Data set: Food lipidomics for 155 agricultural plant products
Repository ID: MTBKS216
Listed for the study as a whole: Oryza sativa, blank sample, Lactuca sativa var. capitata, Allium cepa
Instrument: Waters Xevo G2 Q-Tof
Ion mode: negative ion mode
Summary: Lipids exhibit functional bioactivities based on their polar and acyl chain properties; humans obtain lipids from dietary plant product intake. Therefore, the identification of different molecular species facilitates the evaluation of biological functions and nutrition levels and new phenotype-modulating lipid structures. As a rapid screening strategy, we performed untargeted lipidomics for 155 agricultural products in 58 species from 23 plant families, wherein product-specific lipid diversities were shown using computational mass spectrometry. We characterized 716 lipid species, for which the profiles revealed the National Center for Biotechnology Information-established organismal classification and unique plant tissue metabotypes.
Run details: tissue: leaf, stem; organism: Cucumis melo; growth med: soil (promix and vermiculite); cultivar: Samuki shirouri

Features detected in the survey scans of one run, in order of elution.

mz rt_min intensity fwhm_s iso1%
195.8114 10.15 5.4e2 4 -
937.5194 10.15 2.2e2 2 -
754.4423 10.15 3.1e2 2 -
187.9440 10.15 2.3e2 3 -
160.8926 10.15 2.2e2 2 -
671.4696 10.16 7.4e2 3 -
377.2720 10.16 2.5e2 1 -
320.7173 10.16 5.1e2 1 -
322.7204 10.17 3.4e2 2 -
219.8442 10.17 4.5e2 2 -
110.0393 10.17 3.4e2 2 -
219.8492 10.17 2.9e2 3 -
939.5351 10.18 2.0e2 1 -
182.8576 10.18 2.8e2 3 -
121.0399 10.19 2.8e2 1 -
261.8910 10.19 2.5e2 1 -
150.0693 10.19 2.7e2 2 -
124.0516 10.20 2.8e2 6 -
101.9337 10.20 2.2e2 2 -
157.0550 10.20 2.4e2 2 -
734.4605 10.21 2.9e2 2 -
106.0431 10.21 2.7e2 2 -
692.4495 10.21 3.9e2 2 -
134.0358 10.21 2.3e2 5 -
122.0334 10.22 4.0e2 2 -
142.8798 10.22 4.0e2 2 -
130.0410 10.22 3.1e2 2 -
121.0381 10.22 2.9e2 1 -
137.0333 10.22 2.8e2 1 -
693.4533 10.22 6.1e2 6 -
162.8935 10.22 2.1e2 3 -
199.8060 10.23 4.3e2 3 -
322.7133 10.23 3.0e2 7 -
139.0071 10.23 2.0e2 3 -
299.2037 10.24 6.3e2 4 -
159.9775 10.24 3.5e2 3 -
1030.8798 10.25 3.6e2 1 -
243.9043 10.25 3.2e2 3 -
320.7199 10.25 3.0e2 4 -
767.4047 10.25 1.9e2 1 -
146.9663 10.26 4.0e2 3 -
320.7151 10.27 2.7e2 5 -
114.0164 10.28 3.3e2 2 -
261.8952 10.28 2.1e2 1 -
324.7106 10.28 2.3e2 3 -
937.5393 10.29 3.3e2 3 -
691.4420 10.30 5.2e2 3 -
231.9349 10.30 2.4e2 1 -
137.0292 10.30 3.1e2 2 -
219.8444 10.30 3.0e2 4 -
673.4773 10.31 2.7e2 2 -
243.9030 10.31 2.7e2 1 -
300.2066 10.31 1.9e2 2 -
127.0500 10.31 2.3e2 3 -
672.4733 10.32 3.5e2 2 -
485.2810 10.32 2.4e2 2 -
299.2004 10.33 6.3e2 5 -
695.4689 10.33 5.4e2 6 -
113.0014 10.33 2.9e2 2 -
148.0540 10.33 2.6e2 1 -
671.4662 10.33 7.2e2 3 -
734.4751 10.33 2.2e2 5 -
187.9415 10.34 2.1e2 4 -
691.4330 10.34 4.9e2 7 -
123.0592 10.34 2.1e2 2 -
696.4660 10.34 2.0e2 2 -
134.8925 10.35 3.8e2 1 -
110.0430 10.35 2.4e2 1 -
195.8133 10.35 4.8e2 2 -
693.4543 10.35 4.8e2 3 72
144.8811 10.35 4.3e2 3 -
142.8806 10.35 3.8e2 2 -
320.7202 10.35 2.9e2 3 -
221.8386 10.35 2.8e2 2 -
756.4458 10.36 2.8e2 3 -
162.8913 10.36 2.3e2 3 -
139.0108 10.37 2.6e2 2 -
732.4448 10.38 3.8e2 5 -
146.9641 10.39 3.4e2 4 -
937.5493 10.39 4.1e2 4 -
160.8390 10.39 2.4e2 2 -
243.8961 10.40 3.4e2 3 -
754.4369 10.40 2.1e2 5 -
430.6293 10.40 2.0e2 2 -
195.8145 10.40 5.3e2 3 -
142.8837 10.40 4.2e2 2 -
144.8822 10.41 4.8e2 7 -
219.8466 10.42 4.1e2 3 -
938.5487 10.42 2.4e2 5 -
136.0518 10.42 2.2e2 1 -
672.4751 10.43 2.9e2 5 -
691.4425 10.43 4.5e2 3 -
127.0519 10.43 2.9e2 2 -
754.4201 10.44 2.5e2 3 -
181.9395 10.44 2.0e2 2 -
195.8096 10.44 6.0e2 4 -
299.2065 10.44 4.4e2 2 -
670.4625 10.45 5.2e2 3 -
672.4607 10.45 2.7e2 3 -
288.7533 10.45 2.5e2 2 -
134.0395 10.45 2.5e2 2 -
142.8821 10.46 3.8e2 2 -
695.4655 10.46 4.9e2 5 -
146.9648 10.47 3.3e2 2 -
757.4529 10.47 2.2e2 3 -
693.4539 10.47 6.6e2 9 -
130.0400 10.47 2.1e2 2 -
101.9335 10.47 2.0e2 2 -
937.5360 10.48 4.6e2 2 72
320.7188 10.48 2.7e2 4 -
322.7183 10.49 3.1e2 1 -
756.4431 10.49 2.5e2 2 -
758.4759 10.49 2.3e2 3 -
219.8500 10.49 4.2e2 3 -
694.4514 10.50 3.0e2 1 -
259.8162 10.50 2.0e2 2 -
197.8085 10.51 4.9e2 1 -
322.7114 10.51 2.6e2 3 -
123.0557 10.51 2.6e2 2 -
243.8988 10.52 5.3e2 1 -
219.8446 10.52 3.9e2 2 -
199.8062 10.52 3.1e2 1 -
148.0516 10.52 2.2e2 2 -
695.4663 10.52 5.5e2 4 39
938.5338 10.52 3.6e2 3 -
169.8739 10.52 2.5e2 2 -
137.0348 10.52 2.0e2 4 -
255.8243 10.53 2.1e2 8 -
121.0421 10.53 2.1e2 3 -
754.4272 10.54 3.9e2 1 -
672.4683 10.54 2.4e2 2 -
146.9631 10.54 3.9e2 5 -
197.8075 10.55 6.4e2 3 -
144.8819 10.55 3.3e2 6 -
151.0492 10.55 2.6e2 1 -
187.9429 10.55 2.6e2 2 -
142.8829 10.55 2.4e2 4 -
732.4458 10.56 3.0e2 4 46
670.4627 10.56 5.9e2 5 -
485.2829 10.56 3.5e2 2 -
101.9293 10.57 3.8e2 2 -
754.4222 10.57 3.5e2 2 -
322.7173 10.57 3.8e2 2 -
694.4621 10.57 3.6e2 3 -
697.4874 10.58 2.6e2 4 -
106.0401 10.59 2.7e2 2 -
727.4064 10.59 2.0e2 3 -
691.4379 10.60 5.8e2 6 -
938.5561 10.60 3.4e2 2 -
952.5145 10.60 2.4e2 1 -
199.8017 10.60 3.3e2 5 -
146.9678 10.61 4.2e2 3 -
670.4533 10.61 3.8e2 3 -
123.0557 10.61 2.9e2 4 -
187.9420 10.61 2.0e2 1 -
756.4549 10.61 2.6e2 2 -
107.0223 10.61 2.0e2 2 -
231.9330 10.62 6.2e2 1 -
134.0358 10.62 2.8e2 1 -
672.4612 10.62 2.6e2 2 -
696.4698 10.63 2.5e2 2 -
122.0391 10.63 2.1e2 2 -
243.8954 10.63 2.5e2 2 -
144.8779 10.64 3.2e2 3 -
124.0545 10.64 2.6e2 3 -
195.8096 10.64 4.6e2 2 -
697.4736 10.64 2.2e2 3 -
255.8198 10.65 2.1e2 3 -
221.8403 10.65 3.1e2 3 -
137.0044 10.65 2.4e2 2 -
670.4515 10.66 5.5e2 2 -
199.8056 10.66 3.5e2 2 -
322.7173 10.66 3.3e2 5 -
692.4376 10.67 5.1e2 2 -
754.4321 10.67 2.9e2 10 -
697.4801 10.67 3.7e2 4 -
299.2027 10.69 5.6e2 6 -
121.0298 10.69 3.5e2 2 -
938.5250 10.69 3.0e2 3 -
199.8098 10.69 2.6e2 2 -
324.7187 10.69 1.9e2 3 -
106.0416 10.70 2.0e2 5 -
938.5415 10.70 3.4e2 3 -
101.9352 10.70 2.8e2 2 -
136.0513 10.70 2.1e2 2 -
698.4755 10.70 2.1e2 2 -
732.4487 10.71 3.0e2 3 -
148.0497 10.71 2.8e2 3 -
187.9440 10.71 2.5e2 2 -
951.5150 10.71 2.0e2 2 -
142.8836 10.71 3.2e2 2 -
219.8476 10.71 3.2e2 4 -
756.4475 10.72 4.4e2 4 -
157.9340 10.72 2.1e2 2 -
937.5273 10.72 3.3e2 6 -
243.8967 10.72 2.5e2 6 -
672.4748 10.73 2.9e2 2 -
754.4429 10.73 2.4e2 2 -
670.4522 10.73 5.7e2 6 -
694.4551 10.73 2.0e2 2 -
